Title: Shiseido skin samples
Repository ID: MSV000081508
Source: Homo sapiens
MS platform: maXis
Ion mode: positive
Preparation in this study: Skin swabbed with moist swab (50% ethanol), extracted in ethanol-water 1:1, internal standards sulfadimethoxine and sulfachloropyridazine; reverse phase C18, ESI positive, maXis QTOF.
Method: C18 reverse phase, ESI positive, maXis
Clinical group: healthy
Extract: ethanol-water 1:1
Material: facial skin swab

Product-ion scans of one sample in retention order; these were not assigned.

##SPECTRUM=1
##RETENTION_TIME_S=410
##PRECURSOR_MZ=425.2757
99.080 (rel. int. 567), 137.132 (rel. int. 738), 161.097 (rel. int. 567), 234.181 (rel. int. 462), 249.069 (rel. int. 485)
257.167 (rel. int. 656), 300.059 (rel. int. 567), 300.935 (rel. int. 999), 321.288 (rel. int. 410), 324.218 (rel. int. 582)
324.314 (rel. int. 373), 334.827 (rel. int. 432), 337.867 (rel. int. 738), 344.877 (rel. int. 596), 355.215 (rel. int. 544)
368.899 (rel. int. 768), 378.380 (rel. int. 857), 397.204 (rel. int. 589)

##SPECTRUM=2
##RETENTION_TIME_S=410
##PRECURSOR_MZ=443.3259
137.090 (rel. int. 512), 175.105 (rel. int. 999), 189.016 (rel. int. 642), 213.121 (rel. int. 558), 240.160 (rel. int. 519)
263.230 (rel. int. 461), 265.250 (rel. int. 486), 269.176 (rel. int. 486), 297.071 (rel. int. 558), 316.842 (rel. int. 571)
345.208 (rel. int. 454), 351.179 (rel. int. 480), 370.877 (rel. int. 467), 383.161 (rel. int. 428), 403.162 (rel. int. 500)
407.320 (rel. int. 370), 423.359 (rel. int. 441), 424.976 (rel. int. 636)

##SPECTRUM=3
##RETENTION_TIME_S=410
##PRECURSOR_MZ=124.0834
118.553 (rel. int. 31), 124.085 (rel. int. 999)

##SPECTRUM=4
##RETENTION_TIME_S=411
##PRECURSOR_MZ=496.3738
97.065 (rel. int. 32), 97.102 (rel. int. 24), 103.075 (rel. int. 28), 183.178 (rel. int. 33), 203.036 (rel. int. 25)
227.049 (rel. int. 26), 227.200 (rel. int. 999), 228.206 (rel. int. 173), 229.200 (rel. int. 52), 359.276 (rel. int. 30)
375.862 (rel. int. 28), 383.085 (rel. int. 26), 389.836 (rel. int. 36), 429.833 (rel. int. 26), 433.765 (rel. int. 31)
440.537 (rel. int. 25), 479.352 (rel. int. 58), 494.343 (rel. int. 26)

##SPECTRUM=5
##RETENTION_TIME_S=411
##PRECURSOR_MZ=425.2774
101.069 (rel. int. 783), 109.099 (rel. int. 908), 142.936 (rel. int. 795), 184.949 (rel. int. 874), 241.147 (rel. int. 716)
242.898 (rel. int. 954), 259.086 (rel. int. 783), 262.047 (rel. int. 727), 316.185 (rel. int. 863), 317.253 (rel. int. 772)
324.327 (rel. int. 874), 335.225 (rel. int. 625), 351.180 (rel. int. 840), 359.247 (rel. int. 999), 386.871 (rel. int. 897)
387.283 (rel. int. 942), 408.308 (rel. int. 863), 423.766 (rel. int. 908)

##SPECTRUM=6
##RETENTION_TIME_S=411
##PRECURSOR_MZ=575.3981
177.108 (rel. int. 461), 258.116 (rel. int. 449), 261.115 (rel. int. 526), 355.397 (rel. int. 628), 368.878 (rel. int. 598)
375.214 (rel. int. 443), 388.717 (rel. int. 496), 420.286 (rel. int. 485), 430.663 (rel. int. 574), 440.800 (rel. int. 688)
461.175 (rel. int. 730), 463.241 (rel. int. 556), 494.368 (rel. int. 473), 516.272 (rel. int. 503), 556.336 (rel. int. 503)
558.914 (rel. int. 580), 572.383 (rel. int. 999), 573.683 (rel. int. 688)

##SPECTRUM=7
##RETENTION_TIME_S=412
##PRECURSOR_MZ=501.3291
247.080 (rel. int. 410), 269.259 (rel. int. 611), 271.198 (rel. int. 395), 299.182 (rel. int. 524), 317.673 (rel. int. 927)
348.835 (rel. int. 467), 407.268 (rel. int. 568), 422.152 (rel. int. 791), 430.349 (rel. int. 417), 436.846 (rel. int. 611)
455.876 (rel. int. 726), 478.322 (rel. int. 467), 482.901 (rel. int. 402), 485.103 (rel. int. 395), 485.331 (rel. int. 446)
497.830 (rel. int. 482), 499.326 (rel. int. 597), 499.368 (rel. int. 999)

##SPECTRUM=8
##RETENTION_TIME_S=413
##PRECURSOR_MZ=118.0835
91.054 (rel. int. 256), 100.024 (rel. int. 135), 118.087 (rel. int. 999)

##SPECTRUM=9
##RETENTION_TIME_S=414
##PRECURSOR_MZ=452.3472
103.071 (rel. int. 141), 147.098 (rel. int. 61), 182.152 (rel. int. 81), 227.198 (rel. int. 999), 228.201 (rel. int. 357)
253.125 (rel. int. 111), 265.244 (rel. int. 81), 285.096 (rel. int. 71), 302.865 (rel. int. 77), 334.277 (rel. int. 47)
359.244 (rel. int. 83), 363.162 (rel. int. 55), 373.885 (rel. int. 77), 392.126 (rel. int. 58), 415.342 (rel. int. 53)
433.183 (rel. int. 80), 436.330 (rel. int. 90), 437.182 (rel. int. 80)

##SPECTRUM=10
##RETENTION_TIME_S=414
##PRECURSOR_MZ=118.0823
106.538 (rel. int. 200), 118.086 (rel. int. 999)

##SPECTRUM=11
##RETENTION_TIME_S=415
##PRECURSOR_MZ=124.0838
105.004 (rel. int. 999)

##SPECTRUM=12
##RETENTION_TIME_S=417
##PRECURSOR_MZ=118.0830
100.021 (rel. int. 36), 118.086 (rel. int. 999)

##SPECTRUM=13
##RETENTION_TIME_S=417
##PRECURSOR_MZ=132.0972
86.098 (rel. int. 873), 98.961 (rel. int. 999), 113.959 (rel. int. 592), 118.968 (rel. int. 776)

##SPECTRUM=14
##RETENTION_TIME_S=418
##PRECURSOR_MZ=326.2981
157.014 (rel. int. 125), 157.125 (rel. int. 114), 221.086 (rel. int. 43), 267.039 (rel. int. 29), 303.184 (rel. int. 999)
303.824 (rel. int. 80), 303.944 (rel. int. 29), 304.312 (rel. int. 64), 304.791 (rel. int. 68), 307.020 (rel. int. 60)
307.150 (rel. int. 124), 307.249 (rel. int. 103), 309.280 (rel. int. 103), 310.317 (rel. int. 64), 317.011 (rel. int. 29)
321.191 (rel. int. 204)

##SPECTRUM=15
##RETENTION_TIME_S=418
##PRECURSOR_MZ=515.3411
188.099 (rel. int. 350), 206.883 (rel. int. 296), 283.125 (rel. int. 339), 285.176 (rel. int. 706), 286.173 (rel. int. 271)
288.255 (rel. int. 240), 303.183 (rel. int. 999), 304.184 (rel. int. 618), 305.213 (rel. int. 556), 310.894 (rel. int. 226)
321.200 (rel. int. 305), 341.303 (rel. int. 325), 359.214 (rel. int. 254), 364.289 (rel. int. 243), 481.013 (rel. int. 240)
495.371 (rel. int. 398), 513.347 (rel. int. 446), 513.399 (rel. int. 282)

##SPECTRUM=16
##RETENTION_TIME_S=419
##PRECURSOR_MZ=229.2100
85.105 (rel. int. 904), 95.082 (rel. int. 599), 139.109 (rel. int. 362), 154.126 (rel. int. 999), 171.066 (rel. int. 932)
173.971 (rel. int. 923), 178.151 (rel. int. 952), 181.153 (rel. int. 790), 198.937 (rel. int. 685), 209.192 (rel. int. 609)

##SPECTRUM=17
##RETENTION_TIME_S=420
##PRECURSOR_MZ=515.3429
123.079 (rel. int. 614), 181.121 (rel. int. 562), 227.163 (rel. int. 451), 258.101 (rel. int. 575), 269.066 (rel. int. 366)
287.202 (rel. int. 385), 292.816 (rel. int. 444), 303.192 (rel. int. 379), 340.248 (rel. int. 549), 408.332 (rel. int. 653)
416.156 (rel. int. 562), 419.770 (rel. int. 405), 436.352 (rel. int. 425), 446.817 (rel. int. 562), 449.327 (rel. int. 594)
456.314 (rel. int. 568), 466.214 (rel. int. 503), 513.351 (rel. int. 999)

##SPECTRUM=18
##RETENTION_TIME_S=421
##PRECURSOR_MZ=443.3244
127.074 (rel. int. 576), 137.098 (rel. int. 788), 149.015 (rel. int. 538), 151.101 (rel. int. 455), 224.070 (rel. int. 461)
227.184 (rel. int. 474), 229.140 (rel. int. 672), 280.914 (rel. int. 538), 306.108 (rel. int. 724), 314.289 (rel. int. 877)
346.104 (rel. int. 487), 346.365 (rel. int. 596), 347.317 (rel. int. 666), 348.324 (rel. int. 999), 352.854 (rel. int. 698)
401.233 (rel. int. 602), 408.357 (rel. int. 570), 441.234 (rel. int. 500)

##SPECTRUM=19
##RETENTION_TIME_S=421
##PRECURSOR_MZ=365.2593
101.070 (rel. int. 482), 157.100 (rel. int. 999), 161.129 (rel. int. 441), 166.928 (rel. int. 682), 202.107 (rel. int. 468)
210.839 (rel. int. 351), 227.205 (rel. int. 351), 235.100 (rel. int. 255), 283.909 (rel. int. 586), 337.162 (rel. int. 310)
345.876 (rel. int. 841)

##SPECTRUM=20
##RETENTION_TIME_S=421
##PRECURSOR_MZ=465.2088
176.982 (rel. int. 548), 251.172 (rel. int. 532), 253.191 (rel. int. 999), 268.149 (rel. int. 381), 271.194 (rel. int. 483)
283.266 (rel. int. 516), 289.205 (rel. int. 988), 293.212 (rel. int. 392), 307.213 (rel. int. 478), 330.816 (rel. int. 381)
383.394 (rel. int. 569), 390.272 (rel. int. 413), 403.282 (rel. int. 849), 404.282 (rel. int. 639), 412.102 (rel. int. 532)
421.281 (rel. int. 451), 449.233 (rel. int. 462), 463.340 (rel. int. 408)

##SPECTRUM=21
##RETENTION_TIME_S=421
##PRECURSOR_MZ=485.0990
173.166 (rel. int. 256), 207.052 (rel. int. 230), 215.924 (rel. int. 173), 271.194 (rel. int. 260), 271.703 (rel. int. 226)
289.204 (rel. int. 234), 292.897 (rel. int. 162), 316.235 (rel. int. 179), 333.341 (rel. int. 192), 365.950 (rel. int. 168)
369.182 (rel. int. 207), 403.274 (rel. int. 236), 430.756 (rel. int. 260), 449.115 (rel. int. 175), 465.218 (rel. int. 999)
466.224 (rel. int. 270), 483.222 (rel. int. 479), 483.320 (rel. int. 185)

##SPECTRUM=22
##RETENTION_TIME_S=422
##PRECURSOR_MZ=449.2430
91.056 (rel. int. 49), 135.000 (rel. int. 57), 165.116 (rel. int. 71), 186.978 (rel. int. 64), 212.080 (rel. int. 64)
250.011 (rel. int. 56), 267.277 (rel. int. 75), 348.827 (rel. int. 51), 369.299 (rel. int. 999), 370.298 (rel. int. 179)
390.280 (rel. int. 36), 430.908 (rel. int. 51), 431.349 (rel. int. 64), 432.757 (rel. int. 50), 446.852 (rel. int. 37)
447.292 (rel. int. 44)

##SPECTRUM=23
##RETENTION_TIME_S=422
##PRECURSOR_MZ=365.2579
158.108 (rel. int. 766), 163.027 (rel. int. 924), 183.064 (rel. int. 616), 229.147 (rel. int. 252), 243.050 (rel. int. 728)
272.156 (rel. int. 999), 323.992 (rel. int. 897)

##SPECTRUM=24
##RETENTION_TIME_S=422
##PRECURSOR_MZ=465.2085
135.113 (rel. int. 332), 175.074 (rel. int. 278), 187.062 (rel. int. 285), 205.195 (rel. int. 338), 210.156 (rel. int. 269)
235.069 (rel. int. 300), 271.200 (rel. int. 553), 287.201 (rel. int. 351), 315.226 (rel. int. 471), 317.113 (rel. int. 297)
331.224 (rel. int. 316), 333.233 (rel. int. 345), 336.863 (rel. int. 285), 347.800 (rel. int. 386), 385.268 (rel. int. 313)
403.271 (rel. int. 999), 412.957 (rel. int. 262), 449.240 (rel. int. 259)

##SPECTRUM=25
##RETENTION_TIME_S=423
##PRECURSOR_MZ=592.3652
173.142 (rel. int. 154), 177.107 (rel. int. 150), 193.121 (rel. int. 196), 255.230 (rel. int. 999), 255.272 (rel. int. 159)
269.161 (rel. int. 183), 279.269 (rel. int. 232), 308.215 (rel. int. 168), 321.191 (rel. int. 148), 327.200 (rel. int. 147)
357.289 (rel. int. 145), 407.253 (rel. int. 183), 479.339 (rel. int. 172), 557.352 (rel. int. 186), 572.424 (rel. int. 176)
589.901 (rel. int. 194), 590.404 (rel. int. 246), 590.438 (rel. int. 250)

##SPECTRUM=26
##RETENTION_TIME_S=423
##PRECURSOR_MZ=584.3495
147.098 (rel. int. 85), 161.095 (rel. int. 62), 177.113 (rel. int. 112), 195.109 (rel. int. 76), 210.115 (rel. int. 74)
255.231 (rel. int. 999), 256.234 (rel. int. 194), 311.295 (rel. int. 112), 377.221 (rel. int. 63), 414.252 (rel. int. 72)
420.917 (rel. int. 66), 427.267 (rel. int. 70), 467.758 (rel. int. 69), 468.768 (rel. int. 66), 581.366 (rel. int. 152)
581.879 (rel. int. 294), 582.378 (rel. int. 270), 582.479 (rel. int. 88)

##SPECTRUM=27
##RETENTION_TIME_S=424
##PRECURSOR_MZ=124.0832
108.062 (rel. int. 94), 124.085 (rel. int. 999)

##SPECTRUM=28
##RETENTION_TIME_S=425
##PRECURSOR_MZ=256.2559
85.099 (rel. int. 309), 113.130 (rel. int. 637), 115.074 (rel. int. 322), 137.130 (rel. int. 585), 190.006 (rel. int. 749)
190.032 (rel. int. 427), 192.993 (rel. int. 657), 194.004 (rel. int. 506), 202.999 (rel. int. 440), 208.009 (rel. int. 545)
211.132 (rel. int. 677), 214.139 (rel. int. 480), 219.217 (rel. int. 447), 237.220 (rel. int. 723), 239.129 (rel. int. 447)
239.230 (rel. int. 999), 240.208 (rel. int. 480), 245.027 (rel. int. 256)

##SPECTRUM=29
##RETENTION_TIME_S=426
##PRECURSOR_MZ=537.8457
103.075 (rel. int. 86), 131.070 (rel. int. 30), 133.073 (rel. int. 27), 133.086 (rel. int. 34), 173.096 (rel. int. 27)
177.109 (rel. int. 58), 191.130 (rel. int. 40), 210.142 (rel. int. 29), 255.230 (rel. int. 999), 256.237 (rel. int. 139)
289.162 (rel. int. 50), 333.184 (rel. int. 57), 339.215 (rel. int. 29), 343.291 (rel. int. 28), 373.707 (rel. int. 27)
377.219 (rel. int. 36), 457.360 (rel. int. 38), 458.354 (rel. int. 48)

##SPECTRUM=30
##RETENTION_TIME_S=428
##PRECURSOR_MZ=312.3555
149.132 (rel. int. 744), 156.053 (rel. int. 867), 212.917 (rel. int. 999), 271.923 (rel. int. 999), 273.101 (rel. int. 265)
293.170 (rel. int. 816), 294.868 (rel. int. 673)

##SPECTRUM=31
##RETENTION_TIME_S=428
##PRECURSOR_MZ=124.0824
123.054 (rel. int. 85), 123.098 (rel. int. 148), 124.043 (rel. int. 180), 124.086 (rel. int. 999)

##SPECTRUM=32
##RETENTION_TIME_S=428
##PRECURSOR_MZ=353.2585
96.090 (rel. int. 183), 169.088 (rel. int. 279), 181.076 (rel. int. 173), 203.016 (rel. int. 175), 213.020 (rel. int. 210)
228.056 (rel. int. 212), 253.287 (rel. int. 160), 289.914 (rel. int. 237), 309.135 (rel. int. 175), 310.909 (rel. int. 168)
312.194 (rel. int. 163), 313.176 (rel. int. 261), 330.195 (rel. int. 158), 330.287 (rel. int. 178), 331.301 (rel. int. 202)
337.180 (rel. int. 237), 351.220 (rel. int. 244), 353.260 (rel. int. 999)

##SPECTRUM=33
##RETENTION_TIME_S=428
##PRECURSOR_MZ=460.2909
89.057 (rel. int. 190), 113.137 (rel. int. 247), 160.975 (rel. int. 168), 167.147 (rel. int. 223), 176.131 (rel. int. 210)
177.112 (rel. int. 168), 178.120 (rel. int. 308), 255.235 (rel. int. 595), 283.169 (rel. int. 195), 333.891 (rel. int. 236)
351.298 (rel. int. 190), 391.289 (rel. int. 212), 419.230 (rel. int. 227), 421.764 (rel. int. 192), 449.311 (rel. int. 151)
457.335 (rel. int. 273), 458.352 (rel. int. 374), 460.296 (rel. int. 999)

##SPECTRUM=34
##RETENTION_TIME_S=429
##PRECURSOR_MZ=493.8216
103.075 (rel. int. 38), 109.104 (rel. int. 28), 123.120 (rel. int. 23), 134.091 (rel. int. 20), 147.099 (rel. int. 30)
177.114 (rel. int. 23), 181.079 (rel. int. 23), 195.111 (rel. int. 21), 255.230 (rel. int. 999), 256.238 (rel. int. 101)
261.153 (rel. int. 21), 262.131 (rel. int. 23), 339.197 (rel. int. 23), 413.321 (rel. int. 266), 414.332 (rel. int. 55)
485.308 (rel. int. 24), 493.824 (rel. int. 37)

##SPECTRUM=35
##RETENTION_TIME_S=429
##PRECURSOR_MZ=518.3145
123.117 (rel. int. 421), 127.146 (rel. int. 476), 145.081 (rel. int. 384), 177.104 (rel. int. 476), 255.228 (rel. int. 934)
258.165 (rel. int. 393), 281.246 (rel. int. 449), 282.252 (rel. int. 393), 315.892 (rel. int. 379), 353.224 (rel. int. 490)
391.387 (rel. int. 430), 435.369 (rel. int. 624), 436.358 (rel. int. 550), 482.807 (rel. int. 486), 507.496 (rel. int. 601)
515.100 (rel. int. 402), 515.272 (rel. int. 999), 516.261 (rel. int. 606)

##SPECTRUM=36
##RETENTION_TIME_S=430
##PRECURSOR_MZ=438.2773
103.075 (rel. int. 816), 160.949 (rel. int. 488), 184.963 (rel. int. 511), 190.042 (rel. int. 625), 193.104 (rel. int. 534)
256.232 (rel. int. 686), 312.200 (rel. int. 580), 321.221 (rel. int. 686), 329.194 (rel. int. 603), 329.689 (rel. int. 671)
344.873 (rel. int. 633), 347.168 (rel. int. 503), 349.225 (rel. int. 686), 365.197 (rel. int. 633), 399.323 (rel. int. 511)
401.163 (rel. int. 518), 435.786 (rel. int. 762), 436.297 (rel. int. 999)

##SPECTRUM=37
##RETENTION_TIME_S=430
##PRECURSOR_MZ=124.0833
123.094 (rel. int. 75), 123.113 (rel. int. 55), 124.034 (rel. int. 140), 124.085 (rel. int. 999)

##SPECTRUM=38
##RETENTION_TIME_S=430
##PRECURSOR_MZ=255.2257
81.069 (rel. int. 81), 95.083 (rel. int. 123), 97.100 (rel. int. 104), 107.083 (rel. int. 96), 121.099 (rel. int. 83)
129.094 (rel. int. 89), 135.115 (rel. int. 82), 139.111 (rel. int. 126), 153.127 (rel. int. 88), 157.118 (rel. int. 86)
163.148 (rel. int. 106), 167.141 (rel. int. 192), 171.136 (rel. int. 139), 219.209 (rel. int. 490), 220.211 (rel. int. 107)
237.222 (rel. int. 999), 238.225 (rel. int. 213), 255.228 (rel. int. 260)

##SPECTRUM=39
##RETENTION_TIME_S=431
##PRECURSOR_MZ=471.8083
89.058 (rel. int. 109), 90.063 (rel. int. 40), 103.074 (rel. int. 59), 111.134 (rel. int. 37), 153.123 (rel. int. 38)
193.204 (rel. int. 43), 203.089 (rel. int. 39), 225.100 (rel. int. 48), 250.161 (rel. int. 35), 255.233 (rel. int. 999)
256.232 (rel. int. 130), 257.242 (rel. int. 55), 261.159 (rel. int. 41), 299.277 (rel. int. 69), 335.165 (rel. int. 45)
391.339 (rel. int. 43), 469.279 (rel. int. 40), 471.811 (rel. int. 89)

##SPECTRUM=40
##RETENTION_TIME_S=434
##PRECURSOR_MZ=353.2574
187.118 (rel. int. 999), 295.204 (rel. int. 612), 307.112 (rel. int. 234), 317.303 (rel. int. 810), 323.719 (rel. int. 918)

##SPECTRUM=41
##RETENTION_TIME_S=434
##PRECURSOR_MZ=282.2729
97.098 (rel. int. 651), 141.132 (rel. int. 999), 170.158 (rel. int. 555), 183.027 (rel. int. 622), 237.912 (rel. int. 422)
247.236 (rel. int. 311), 265.249 (rel. int. 518)

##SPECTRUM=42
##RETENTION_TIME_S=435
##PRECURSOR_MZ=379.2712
149.130 (rel. int. 116), 177.074 (rel. int. 154), 182.106 (rel. int. 134), 204.078 (rel. int. 88), 232.078 (rel. int. 643)
233.077 (rel. int. 100), 234.084 (rel. int. 76), 250.088 (rel. int. 999), 251.090 (rel. int. 440), 280.139 (rel. int. 154)
306.164 (rel. int. 98), 319.231 (rel. int. 94), 334.174 (rel. int. 166), 348.004 (rel. int. 168), 362.213 (rel. int. 410)

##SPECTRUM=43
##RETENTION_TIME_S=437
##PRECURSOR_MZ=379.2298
94.064 (rel. int. 204), 148.964 (rel. int. 157), 167.009 (rel. int. 143), 186.063 (rel. int. 145), 224.032 (rel. int. 99)
230.928 (rel. int. 145), 232.079 (rel. int. 285), 233.078 (rel. int. 122), 250.087 (rel. int. 999), 303.012 (rel. int. 204)
326.212 (rel. int. 124), 331.203 (rel. int. 183), 337.207 (rel. int. 113), 340.168 (rel. int. 109), 350.854 (rel. int. 199)
353.219 (rel. int. 128), 356.192 (rel. int. 103), 377.311 (rel. int. 143)

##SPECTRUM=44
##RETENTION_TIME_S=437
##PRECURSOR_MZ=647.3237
133.096 (rel. int. 500), 233.177 (rel. int. 381), 239.082 (rel. int. 324), 247.238 (rel. int. 390), 284.264 (rel. int. 466)
309.123 (rel. int. 442), 347.275 (rel. int. 433), 378.060 (rel. int. 414), 392.193 (rel. int. 481), 402.841 (rel. int. 347)
421.328 (rel. int. 385), 527.398 (rel. int. 562), 568.448 (rel. int. 314), 592.821 (rel. int. 333), 619.387 (rel. int. 428)
631.450 (rel. int. 376), 644.020 (rel. int. 999), 645.019 (rel. int. 314)

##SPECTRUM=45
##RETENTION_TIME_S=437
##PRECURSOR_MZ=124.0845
88.949 (rel. int. 40), 110.968 (rel. int. 65), 124.087 (rel. int. 999)

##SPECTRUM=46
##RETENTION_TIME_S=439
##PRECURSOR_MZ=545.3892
121.099 (rel. int. 685), 223.022 (rel. int. 999), 283.251 (rel. int. 425), 309.851 (rel. int. 503), 314.040 (rel. int. 401)
317.203 (rel. int. 755), 347.175 (rel. int. 511), 353.201 (rel. int. 566), 373.006 (rel. int. 574), 390.860 (rel. int. 661)
425.340 (rel. int. 614), 451.316 (rel. int. 527), 465.345 (rel. int. 645), 475.325 (rel. int. 606), 507.992 (rel. int. 669)
510.515 (rel. int. 440), 525.367 (rel. int. 417), 543.318 (rel. int. 582)

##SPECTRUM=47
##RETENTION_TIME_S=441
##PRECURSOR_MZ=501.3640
142.945 (rel. int. 351), 227.121 (rel. int. 335), 237.099 (rel. int. 521), 265.256 (rel. int. 274), 298.866 (rel. int. 253)
301.201 (rel. int. 319), 311.289 (rel. int. 428), 312.183 (rel. int. 214), 331.319 (rel. int. 373), 339.207 (rel. int. 319)
347.207 (rel. int. 362), 358.180 (rel. int. 417), 380.975 (rel. int. 461), 437.228 (rel. int. 412), 438.233 (rel. int. 511)
499.281 (rel. int. 999), 499.329 (rel. int. 428), 499.379 (rel. int. 302)

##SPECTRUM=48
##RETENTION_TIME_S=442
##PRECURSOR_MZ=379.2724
262.855 (rel. int. 955), 290.865 (rel. int. 676), 377.243 (rel. int. 999)

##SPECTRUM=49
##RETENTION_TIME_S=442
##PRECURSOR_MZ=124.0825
123.086 (rel. int. 118), 123.115 (rel. int. 155), 124.086 (rel. int. 999), 124.112 (rel. int. 49)

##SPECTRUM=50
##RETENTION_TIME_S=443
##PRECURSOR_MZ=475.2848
91.044 (rel. int. 99), 210.890 (rel. int. 81), 241.021 (rel. int. 98), 251.048 (rel. int. 631), 252.048 (rel. int. 217)
282.950 (rel. int. 85), 289.187 (rel. int. 75), 307.107 (rel. int. 999), 309.131 (rel. int. 70), 345.771 (rel. int. 69)
363.171 (rel. int. 993), 410.049 (rel. int. 87), 419.238 (rel. int. 502), 420.235 (rel. int. 263), 427.294 (rel. int. 74)
431.942 (rel. int. 71), 440.363 (rel. int. 79), 473.379 (rel. int. 84)

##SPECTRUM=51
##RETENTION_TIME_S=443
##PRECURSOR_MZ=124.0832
107.058 (rel. int. 999)

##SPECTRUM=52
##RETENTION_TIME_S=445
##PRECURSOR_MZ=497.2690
123.119 (rel. int. 955), 127.075 (rel. int. 792), 144.013 (rel. int. 836), 226.944 (rel. int. 358), 325.162 (rel. int. 803)
337.207 (rel. int. 739), 350.221 (rel. int. 999), 351.187 (rel. int. 706), 358.905 (rel. int. 597), 364.160 (rel. int. 532)
398.358 (rel. int. 174), 403.953 (rel. int. 445), 436.822 (rel. int. 196), 441.212 (rel. int. 902), 442.217 (rel. int. 912)
467.389 (rel. int. 206), 470.352 (rel. int. 511), 477.810 (rel. int. 944)

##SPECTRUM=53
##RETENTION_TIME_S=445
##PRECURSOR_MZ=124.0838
124.035 (rel. int. 155), 124.085 (rel. int. 999)

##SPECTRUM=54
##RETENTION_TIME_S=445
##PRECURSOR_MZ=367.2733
115.073 (rel. int. 223), 137.092 (rel. int. 211), 209.114 (rel. int. 54), 327.155 (rel. int. 164), 343.954 (rel. int. 89)
344.114 (rel. int. 294), 347.114 (rel. int. 229), 351.230 (rel. int. 262), 355.216 (rel. int. 190), 365.130 (rel. int. 166)
365.306 (rel. int. 250), 367.275 (rel. int. 999)

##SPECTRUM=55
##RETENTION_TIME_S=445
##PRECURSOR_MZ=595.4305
173.131 (rel. int. 326), 231.130 (rel. int. 278), 234.907 (rel. int. 214), 302.232 (rel. int. 172), 311.293 (rel. int. 999)
325.208 (rel. int. 166), 353.294 (rel. int. 405), 401.311 (rel. int. 185), 407.252 (rel. int. 306), 437.347 (rel. int. 271)
437.528 (rel. int. 172), 462.791 (rel. int. 172), 519.264 (rel. int. 182), 576.436 (rel. int. 204), 580.365 (rel. int. 274)
592.384 (rel. int. 271), 593.551 (rel. int. 220), 593.688 (rel. int. 223)

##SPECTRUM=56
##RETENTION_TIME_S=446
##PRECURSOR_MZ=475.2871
153.067 (rel. int. 111), 163.112 (rel. int. 111), 170.126 (rel. int. 108), 233.190 (rel. int. 115), 251.046 (rel. int. 385)
252.046 (rel. int. 111), 286.887 (rel. int. 141), 307.110 (rel. int. 826), 308.114 (rel. int. 192), 327.289 (rel. int. 169)
337.095 (rel. int. 113), 363.172 (rel. int. 974), 381.188 (rel. int. 119), 387.860 (rel. int. 141), 416.202 (rel. int. 115)
419.236 (rel. int. 643), 420.240 (rel. int. 423), 475.293 (rel. int. 999)

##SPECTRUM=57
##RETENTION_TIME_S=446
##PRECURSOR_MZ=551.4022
97.949 (rel. int. 79), 103.074 (rel. int. 171), 109.098 (rel. int. 105), 120.967 (rel. int. 82), 169.201 (rel. int. 71)
193.012 (rel. int. 119), 255.231 (rel. int. 999), 256.236 (rel. int. 127), 375.980 (rel. int. 86), 387.772 (rel. int. 74)
393.208 (rel. int. 72), 480.988 (rel. int. 77), 527.003 (rel. int. 89), 527.993 (rel. int. 313), 537.012 (rel. int. 76)
543.867 (rel. int. 82), 548.321 (rel. int. 149), 549.398 (rel. int. 110)

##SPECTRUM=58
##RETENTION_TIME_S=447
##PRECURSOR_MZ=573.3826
135.089 (rel. int. 600), 221.147 (rel. int. 527), 236.088 (rel. int. 394), 305.241 (rel. int. 307), 311.298 (rel. int. 999)
312.297 (rel. int. 784), 322.914 (rel. int. 252), 445.291 (rel. int. 325), 477.258 (rel. int. 293), 527.837 (rel. int. 252)
534.196 (rel. int. 252), 537.495 (rel. int. 284), 539.500 (rel. int. 344), 552.453 (rel. int. 311), 570.437 (rel. int. 316)
571.259 (rel. int. 275), 571.373 (rel. int. 884), 571.750 (rel. int. 325)

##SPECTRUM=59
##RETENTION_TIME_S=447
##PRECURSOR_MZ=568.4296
115.983 (rel. int. 164), 203.182 (rel. int. 108), 246.197 (rel. int. 143), 255.231 (rel. int. 999), 256.229 (rel. int. 110)
311.295 (rel. int. 118), 416.342 (rel. int. 143), 421.285 (rel. int. 115), 432.212 (rel. int. 115), 464.987 (rel. int. 110)
471.739 (rel. int. 136), 531.268 (rel. int. 104), 536.996 (rel. int. 108), 544.340 (rel. int. 130), 544.596 (rel. int. 173)
551.412 (rel. int. 108), 562.356 (rel. int. 108), 566.381 (rel. int. 152)

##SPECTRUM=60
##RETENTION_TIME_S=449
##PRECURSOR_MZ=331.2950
111.114 (rel. int. 119), 141.089 (rel. int. 218), 149.095 (rel. int. 304), 175.154 (rel. int. 178), 181.198 (rel. int. 200)
201.187 (rel. int. 42), 215.044 (rel. int. 40), 222.132 (rel. int. 150), 229.194 (rel. int. 205), 253.284 (rel. int. 51)
269.140 (rel. int. 88), 272.888 (rel. int. 110), 276.142 (rel. int. 187), 299.256 (rel. int. 136), 310.889 (rel. int. 240)
313.292 (rel. int. 117), 329.236 (rel. int. 161), 331.298 (rel. int. 999)
